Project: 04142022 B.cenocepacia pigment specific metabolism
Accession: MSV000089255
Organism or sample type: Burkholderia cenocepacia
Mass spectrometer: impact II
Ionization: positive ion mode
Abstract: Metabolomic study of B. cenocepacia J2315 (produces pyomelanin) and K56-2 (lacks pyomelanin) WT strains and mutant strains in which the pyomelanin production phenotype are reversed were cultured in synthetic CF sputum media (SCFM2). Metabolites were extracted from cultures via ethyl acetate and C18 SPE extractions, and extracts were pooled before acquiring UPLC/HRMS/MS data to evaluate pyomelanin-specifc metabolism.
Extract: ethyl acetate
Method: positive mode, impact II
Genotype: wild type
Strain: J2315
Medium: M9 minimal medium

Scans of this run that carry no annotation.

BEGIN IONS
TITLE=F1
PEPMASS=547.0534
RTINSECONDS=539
217.0154 5
216.0218 10
215.0188 100
182.0384 4
181.0312 24
169.0303 4
168.0233 4
167.0155 8
139.0202 7
END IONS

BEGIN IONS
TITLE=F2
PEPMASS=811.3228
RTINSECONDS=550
427.1360 3
426.1445 13
425.1393 52
411.1673 3
410.1654 20
409.1615 100
END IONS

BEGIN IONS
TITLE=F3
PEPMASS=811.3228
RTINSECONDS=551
427.1347 3
426.1558 11
425.1415 50
411.1664 3
410.1650 22
409.1615 100
END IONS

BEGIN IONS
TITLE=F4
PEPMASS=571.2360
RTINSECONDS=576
571.2366 52
434.9711 9
434.4738 14
433.9713 22
385.1481 6
299.1094 10
298.9828 100
295.1154 10
281.0992 8
278.9984 5
277.0023 37
261.9774 13
209.0782 9
195.0615 11
END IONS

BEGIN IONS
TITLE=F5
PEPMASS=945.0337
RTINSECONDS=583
475.0195 6
474.0229 10
473.0205 41
455.0106 5
427.0150 11
426.0209 20
425.0175 100
408.0099 4
407.0072 18
381.0104 8
380.0152 12
379.0120 66
363.9893 6
215.0189 37
END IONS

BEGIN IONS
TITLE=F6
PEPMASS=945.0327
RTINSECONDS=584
475.0177 6
474.0241 8
473.0208 36
455.0114 5
427.0135 9
426.0203 19
425.0175 100
408.0105 5
407.0075 18
381.0092 7
380.0158 12
379.0128 70
363.9889 5
215.0189 39
END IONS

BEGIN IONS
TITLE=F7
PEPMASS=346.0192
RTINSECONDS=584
346.0199 100
331.9980 10
330.9966 56
315.9744 5
END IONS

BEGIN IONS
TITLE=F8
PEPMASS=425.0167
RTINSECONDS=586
425.0164 89
423.0015 66
407.0063 15
380.0165 12
379.0132 43
364.9935 19
363.9894 100
333.0233 16
332.0168 31
331.0082 13
304.0202 13
303.0143 14
276.0278 32
207.9996 23
END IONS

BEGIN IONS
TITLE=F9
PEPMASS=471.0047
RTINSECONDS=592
471.0052 100
469.1467 35
425.0164 10
424.0090 7
423.0020 9
410.9854 9
409.9902 14
408.9861 85
392.0331 8
391.0296 37
390.0231 7
380.9903 6
363.9892 13
357.0433 12
END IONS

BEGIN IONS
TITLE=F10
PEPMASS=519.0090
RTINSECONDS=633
471.0046 9
425.0018 3
409.9771 9
378.0052 4
263.0035 9
262.0096 13
261.0068 100
245.9831 13
227.0191 24
214.0108 4
213.0021 5
211.9957 16
199.0240 35
155.0691 4
END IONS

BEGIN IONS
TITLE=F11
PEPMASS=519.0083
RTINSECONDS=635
471.0056 11
424.9997 4
409.9763 9
378.0045 4
263.0034 9
262.0099 12
261.0065 100
245.9826 11
228.0210 4
227.0187 22
214.0111 3
213.0011 5
211.9954 12
199.0240 30
END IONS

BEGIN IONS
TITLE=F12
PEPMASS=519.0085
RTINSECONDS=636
471.0048 13
410.9800 3
409.9782 10
263.0025 8
262.0096 14
261.0067 100
245.9829 12
227.0193 24
213.0024 4
211.9955 12
199.0243 31
155.0699 3
END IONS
